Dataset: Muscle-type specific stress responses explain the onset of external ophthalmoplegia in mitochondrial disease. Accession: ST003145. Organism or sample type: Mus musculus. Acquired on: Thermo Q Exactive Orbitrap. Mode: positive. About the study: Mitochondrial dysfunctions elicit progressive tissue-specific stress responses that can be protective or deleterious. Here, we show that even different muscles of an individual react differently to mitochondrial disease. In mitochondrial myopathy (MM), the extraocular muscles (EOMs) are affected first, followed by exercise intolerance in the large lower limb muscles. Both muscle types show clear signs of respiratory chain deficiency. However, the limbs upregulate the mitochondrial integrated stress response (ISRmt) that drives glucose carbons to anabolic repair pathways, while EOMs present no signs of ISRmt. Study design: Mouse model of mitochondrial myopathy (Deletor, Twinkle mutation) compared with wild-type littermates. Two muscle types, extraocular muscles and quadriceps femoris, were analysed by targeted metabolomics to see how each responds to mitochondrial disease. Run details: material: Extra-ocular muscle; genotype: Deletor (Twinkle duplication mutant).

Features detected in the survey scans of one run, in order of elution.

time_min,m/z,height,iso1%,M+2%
11.52,400.075,1.6e5,-,-
11.52,199.181,1.0e5,-,-
11.52,77.036,9.8e4,-,-
11.52,171.102,8.7e4,-,-
11.54,162.112,7.3e5,-,-
11.54,342.070,2.8e5,-,-
11.54,230.186,2.0e5,-,-
11.54,193.134,1.8e5,-,-
11.54,626.117,1.4e5,-,-
11.54,615.154,1.4e5,-,-
11.54,138.055,1.3e5,-,-
11.54,176.115,1.2e5,-,-
11.54,180.062,1.2e5,-,-
11.54,195.016,1.1e5,-,-
11.54,166.107,1.1e5,-,-
11.54,211.133,9.2e4,-,-
11.56,88.076,1.1e6,-,-
11.56,136.022,4.7e5,-,-
11.56,249.063,4.1e5,-,-
11.56,176.110,4.1e5,-,-
11.56,418.155,3.7e5,26,24
11.56,58.065,3.7e5,-,-
11.56,133.097,2.5e5,-,-
11.56,326.046,1.6e5,-,-
11.56,160.097,1.5e5,-,-
11.56,246.156,1.4e5,-,-
11.56,298.097,1.2e5,-,-
11.56,176.164,1.1e5,-,-
11.56,180.138,9.4e4,-,-
11.56,130.098,9.3e4,-,-
11.56,309.227,8.7e4,-,-
11.58,70.065,8.0e5,-,-
11.58,200.103,2.0e5,-,-
11.58,146.980,1.6e5,-,-
11.58,332.156,1.5e5,-,-
11.58,115.087,1.4e5,-,-
11.58,118.082,1.3e5,-,-
11.58,232.093,1.1e5,-,-
11.60,60.081,1.6e6,-,-
11.60,188.032,4.9e5,-,-
11.60,113.071,4.4e5,-,-
11.60,260.053,3.8e5,-,-
11.60,152.049,2.0e5,-,-
11.60,487.116,1.9e5,-,-
11.60,351.199,1.7e5,-,-
11.60,141.066,1.4e5,-,-
11.60,114.055,1.0e5,-,-
11.60,174.087,9.6e4,-,-
11.60,273.119,8.7e4,-,-
11.62,177.100,6.9e5,-,-
11.62,241.031,2.6e5,-,-
11.62,191.066,2.4e5,-,-
11.62,262.103,2.0e5,-,-
11.62,198.085,1.5e5,-,-
11.62,159.070,1.5e5,-,-
11.62,160.074,1.5e5,-,-
11.62,158.093,1.3e5,-,-
11.62,159.083,1.2e5,-,-
11.62,277.139,1.2e5,-,-
11.62,381.079,1.1e5,-,-
11.62,195.047,1.0e5,-,-
11.62,387.190,9.9e4,-,-
11.62,158.097,9.8e4,-,-
11.64,171.005,1.2e6,-,-
11.64,246.037,1.5e5,-,-
11.66,255.064,2.7e5,-,-
11.66,212.032,1.5e5,-,-
11.68,88.076,1.6e6,5,-
11.68,82.053,1.1e6,-,-
11.68,107.090,9.3e5,10,-
11.68,270.100,4.0e5,-,-
11.68,176.112,3.0e5,-,-
11.68,325.113,2.7e5,-,-
11.68,212.105,1.7e5,-,-
11.68,362.154,1.5e5,-,-
11.68,401.060,1.3e5,-,-
11.68,106.083,1.2e5,-,-
11.68,250.051,9.2e4,-,-
11.68,245.042,9.0e4,-,-
11.68,136.076,8.8e4,-,-
11.70,524.150,3.3e5,25,-
11.70,101.035,2.1e5,-,-
11.70,224.103,1.3e5,-,-
11.70,446.186,9.8e4,-,-
11.70,118.122,9.0e4,-,-
11.72,519.052,5.2e5,16,-
11.72,235.092,3.0e5,-,-
11.72,223.119,2.2e5,-,-
11.72,176.067,1.8e5,-,-
11.72,282.118,1.6e5,-,-
11.72,180.044,1.5e5,-,-
11.72,482.091,1.3e5,-,-
11.72,191.111,1.0e5,-,-
11.72,72.056,8.9e4,-,-
11.74,97.028,7.2e5,-,-
11.74,361.153,5.4e5,-,-
11.74,521.068,2.4e5,-,-
11.74,230.042,1.4e5,-,-
11.74,170.039,1.3e5,-,-
11.74,424.086,1.3e5,-,-
11.74,137.039,1.2e5,-,-
11.74,466.108,1.2e5,-,-
11.74,516.091,8.9e4,-,-
11.75,88.076,1.5e6,5,-
11.75,164.067,4.1e5,-,-
11.75,388.181,3.1e5,-,-
11.75,454.096,1.8e5,-,-
11.75,119.058,1.3e5,-,-
11.75,443.134,9.0e4,-,-
11.77,190.107,9.7e5,-,-
11.77,58.065,5.9e5,-,-
11.77,214.099,2.5e5,-,-
11.77,158.144,2.0e5,-,-
11.77,195.088,1.8e5,-,-
11.77,172.133,1.4e5,-,-
11.77,192.032,1.3e5,-,-
11.79,97.028,9.3e5,-,-
11.79,158.147,5.2e5,-,-
11.79,427.031,3.1e5,-,-
11.79,691.170,3.0e5,31,-
11.79,190.071,1.7e5,-,-
11.79,589.095,1.4e5,-,-
11.81,241.049,1.0e6,8,-
11.81,394.112,8.9e5,15,-
11.81,366.080,2.7e5,-,-
11.81,412.050,2.4e5,-,-
11.81,428.026,2.2e5,-,-
11.81,77.454,2.1e5,-,-
11.81,97.026,2.0e5,-,-
11.81,87.262,1.5e5,-,-
11.81,213.094,1.4e5,-,-
11.81,296.098,1.1e5,-,-
11.81,75.055,8.9e4,-,-
11.83,231.026,8.6e5,-,-
11.83,233.067,4.7e5,-,-
11.83,138.043,4.2e5,-,-
11.83,118.089,3.0e5,-,-
11.83,195.006,1.0e5,-,-
11.83,256.175,9.3e4,-,-
11.85,232.129,1.4e6,10,-
11.85,90.055,1.2e6,-,-
11.85,349.076,4.4e5,-,-
11.85,387.010,4.0e5,-,-
11.85,349.026,2.3e5,-,-
11.85,119.035,1.2e5,-,-
11.85,115.039,1.1e5,-,-
11.85,178.072,1.1e5,-,-
11.85,349.224,1.0e5,-,-
11.85,174.113,9.6e4,-,-
11.85,56.496,9.6e4,-,-
11.85,218.139,9.6e4,-,-
11.85,504.124,9.4e4,-,-
11.85,278.087,9.2e4,-,-
11.87,579.073,4.7e5,20,-
11.87,349.072,4.5e5,-,-
11.87,338.076,3.5e5,-,-
11.87,159.151,2.7e5,-,-
11.87,452.117,2.4e5,-,-
11.87,215.103,1.7e5,-,-
11.87,256.165,1.4e5,-,-
11.87,719.081,1.3e5,-,-
11.89,247.129,2.7e5,-,-
11.89,260.135,2.6e5,-,-
11.89,560.142,1.6e5,-,-
11.89,124.041,9.3e4,-,-
11.91,147.076,1.9e6,-,-
11.91,371.036,1.8e6,11,-
11.91,261.121,1.4e5,-,-
11.91,123.117,1.1e5,-,-
11.91,324.129,8.9e4,-,-
11.93,342.139,1.3e6,15,-
11.93,490.073,1.1e6,17,-
11.93,428.037,3.2e5,-,-
11.95,324.059,6.3e5,-,-
11.95,365.105,3.9e5,-,-
11.95,257.153,3.2e5,-,-
11.95,212.087,1.5e5,-,-
11.97,106.086,1.9e6,-,-
11.97,139.018,9.6e5,-,-
11.97,123.040,7.2e5,-,-
11.97,172.072,1.6e5,-,-
11.99,380.095,1.6e5,-,-
11.99,205.082,1.6e5,-,-
11.99,212.105,1.5e5,-,-
11.99,384.150,1.4e5,-,-
11.99,283.045,1.3e5,-,-
11.99,262.140,9.1e4,-,-
12.01,64.016,5.3e5,-,-
12.01,97.991,4.0e5,-,-
12.01,213.016,3.7e5,-,-
12.01,253.008,3.4e5,-,-
12.01,140.143,2.6e5,-,-
12.01,278.125,1.4e5,-,-
12.01,512.055,1.4e5,-,-
12.01,250.051,1.4e5,-,-
12.01,393.018,1.3e5,-,-
12.01,347.229,9.4e4,-,-
12.01,166.064,9.3e4,-,-
12.03,364.121,1.2e6,13,-
12.03,219.098,4.6e5,-,-
12.03,180.087,2.3e5,-,-
12.03,609.084,1.9e5,-,-
12.03,162.087,1.3e5,-,-
12.05,399.144,1.3e6,17,-
12.05,335.074,9.3e5,14,-
12.05,164.008,4.1e5,-,-
12.05,290.146,1.7e5,-,-
12.05,118.091,1.1e5,-,-
12.05,145.050,9.3e4,-,-
12.07,158.149,4.7e5,-,-
12.07,159.151,2.4e5,-,-
12.07,304.161,2.1e5,-,-
12.07,402.056,2.1e5,-,-
12.07,289.162,1.5e5,-,-
12.07,116.011,1.2e5,-,-
12.07,298.993,1.1e5,-,-
12.07,357.056,1.1e5,-,-
12.09,262.151,1.8e5,-,-
12.09,245.074,1.4e5,-,-
12.09,250.093,9.6e4,-,-
12.11,233.113,1.6e6,10,-
12.13,216.087,5.1e5,8,-
12.13,276.155,2.5e5,-,-
12.15,82.053,8.0e5,-,-
12.15,109.028,3.3e5,-,-
12.15,207.005,2.7e5,-,-
12.15,171.005,1.5e5,-,-
12.15,131.118,1.1e5,-,-
12.16,233.149,1.5e6,10,-
12.16,175.083,2.6e5,-,-
12.16,144.102,2.3e5,-,-
12.16,200.975,9.4e4,-,-
12.18,447.067,7.3e5,15,-
12.18,158.161,2.4e5,-,-
12.18,157.011,1.8e5,-,-
12.18,212.087,1.1e5,-,-
12.20,223.075,1.3e5,-,-
12.20,158.165,1.2e5,-,-
12.20,219.134,9.2e4,-,-
12.22,104.071,2.0e6,-,-
12.22,178.993,4.6e5,-,-
12.22,521.067,1.8e5,-,-
12.22,191.066,1.5e5,-,-
12.22,310.113,1.4e5,-,-
12.22,298.951,8.8e4,-,-
12.24,58.065,3.5e5,-,-
12.24,218.984,2.8e5,-,-
12.24,284.197,2.5e5,-,-
12.24,306.095,1.2e5,-,-
12.24,543.049,1.2e5,-,-
12.24,487.166,1.1e5,-,-
12.26,225.016,4.3e5,-,-
12.26,293.084,3.7e5,11,-
12.26,219.005,1.7e5,-,-
12.26,603.153,1.3e5,-,-
12.26,212.105,9.8e4,-,-
12.26,58.022,8.7e4,-,-
12.28,402.978,3.1e5,-,-
12.28,273.037,1.7e5,-,-
12.28,266.042,1.5e5,-,-
12.30,128.953,7.3e5,-,-
12.30,527.158,7.0e5,23,-
12.30,203.007,2.4e5,-,-
12.30,313.029,1.3e5,-,-
12.32,427.095,7.2e5,16,-
12.32,105.042,3.8e5,-,-
12.32,449.077,1.4e5,-,-
12.34,584.089,3.3e5,19,-
12.34,338.902,9.8e4,-,-
12.36,291.130,1.5e5,-,-
12.36,405.009,1.5e5,-,-
12.36,360.883,1.2e5,-,-
12.36,589.044,1.0e5,-,-
12.36,480.842,9.2e4,-,-
12.38,59.061,1.4e6,-,-
12.40,139.123,4.7e5,-,-
12.40,110.071,4.0e5,-,-
12.40,174.149,3.6e5,13,-
12.40,232.140,2.0e5,-,-
12.40,157.074,1.9e5,-,-
12.42,262.907,8.1e5,-,-
12.42,240.925,5.2e5,-,-
12.42,399.144,3.9e5,18,-
12.42,382.865,2.9e5,-,-
12.42,404.847,1.2e5,-,-
12.42,217.950,9.5e4,-,-
12.44,252.993,1.3e5,-,-
12.46,61.040,4.5e5,-,-
12.48,74.098,2.5e5,-,-
12.48,118.082,1.7e5,-,-
12.48,156.070,1.2e5,-,-
12.48,158.165,1.1e5,-,-
12.50,59.061,1.3e6,-,-
12.50,323.011,8.9e5,-,-
12.50,383.116,2.9e5,13,-
12.50,198.097,2.3e5,-,-
12.50,225.034,1.4e5,-,-
12.50,244.896,1.2e5,-,-
12.50,346.889,1.0e5,-,-
12.50,301.070,9.9e4,-,-
12.50,300.036,8.9e4,-,-
12.52,244.079,1.3e6,9,-
12.52,178.059,1.1e6,8,-
12.52,284.889,4.1e5,-,-
12.52,58.065,2.6e5,-,-
12.52,309.017,1.9e5,-,-
12.52,176.165,1.7e5,-,-
12.52,236.073,1.5e5,-,-
12.52,344.993,8.9e4,-,-
12.52,193.095,8.9e4,-,-
12.54,364.065,1.6e6,12,-
12.54,82.053,8.2e5,-,-
12.54,386.047,7.2e5,9,-
12.54,684.255,3.3e5,29,-
12.54,152.057,2.4e5,-,-
12.54,220.925,9.7e4,-,-
12.56,408.029,2.2e5,-,-
12.56,299.085,1.0e5,-,-
12.58,59.061,1.4e6,-,-
12.58,277.103,2.3e5,-,-
12.60,162.112,3.5e5,-,-
12.60,485.064,2.9e5,-,-
12.60,447.039,1.3e5,-,-
12.60,136.048,1.1e5,-,-
12.62,243.026,1.9e6,7,-
12.62,225.016,1.6e6,6,-
12.62,402.978,7.0e5,-,-
12.62,424.959,6.8e5,11,-
12.62,127.039,6.8e5,10,-
12.62,350.156,5.0e5,16,-
12.62,207.005,4.5e5,-,-
12.62,262.047,2.7e5,-,-
12.62,543.048,2.6e5,-,-
12.62,521.066,2.5e5,-,-
12.62,235.080,2.4e5,15,-
12.62,689.210,2.3e5,-,-
12.62,58.065,2.3e5,-,-
12.62,140.068,2.1e5,-,-
12.62,565.030,2.0e5,-,-
12.62,446.941,1.9e5,-,-
12.62,284.053,1.8e5,-,-
12.62,284.029,1.6e5,-,-
12.62,265.008,1.1e5,-,-
12.62,469.020,9.5e4,-,-
12.64,148.060,1.1e6,6,-
12.64,346.027,4.9e5,-,-
12.64,287.087,2.6e5,-,-
12.64,98.984,2.4e5,-,-
12.64,216.067,1.8e5,-,-
12.64,494.947,1.7e5,-,-
12.64,587.012,1.6e5,-,-
12.64,508.942,1.5e5,-,-
12.64,324.045,1.3e5,-,-
12.64,205.957,1.3e5,-,-
12.64,266.042,1.2e5,-,-
12.66,326.983,1.7e6,8,-
12.66,349.062,1.1e6,12,-
12.66,206.941,7.3e5,-,-
12.66,263.087,2.4e5,-,-
12.66,216.042,1.0e5,-,-
12.68,371.044,4.6e5,13,-
12.68,388.983,3.6e5,14,-
12.68,228.923,2.4e5,-,-
12.68,410.965,1.8e5,-,-
12.68,266.962,1.5e5,-,-
12.68,432.947,1.1e5,-,-
12.70,150.091,9.0e5,19,-
12.70,183.975,7.9e5,-,-
12.70,472.966,4.1e5,-,-
12.70,128.948,4.0e5,-,-
12.70,348.965,2.4e5,-,-
12.70,393.026,1.8e5,-,-
12.70,337.172,1.3e5,-,-
12.72,307.083,3.2e5,22,-
12.72,205.118,2.2e5,-,-
12.72,614.162,1.8e5,-,-
12.72,667.082,1.4e5,-,-
12.72,288.944,1.4e5,-,-
12.74,203.223,2.0e5,-,-
12.74,227.100,1.5e5,-,-
12.74,556.947,1.1e5,-,-
12.75,104.071,1.3e6,-,-
12.75,332.895,2.4e5,-,-
12.75,226.930,1.8e5,-,-
12.75,245.949,1.6e5,-,-
12.75,143.118,9.7e4,-,-
12.75,249.082,9.6e4,-,-
12.75,689.064,9.5e4,-,-
12.75,615.156,8.8e4,-,-
12.77,613.159,7.2e5,-,-
12.77,635.141,3.3e5,30,-
12.77,328.152,3.2e5,-,-
12.77,306.871,2.3e5,-,-
12.77,657.122,2.1e5,21,-
12.77,128.945,1.2e5,-,-
12.77,679.103,8.9e4,-,-
12.79,248.912,5.6e5,-,-
12.79,310.913,3.1e5,-,-
12.79,394.895,1.6e5,-,-
12.79,584.841,1.3e5,-,-
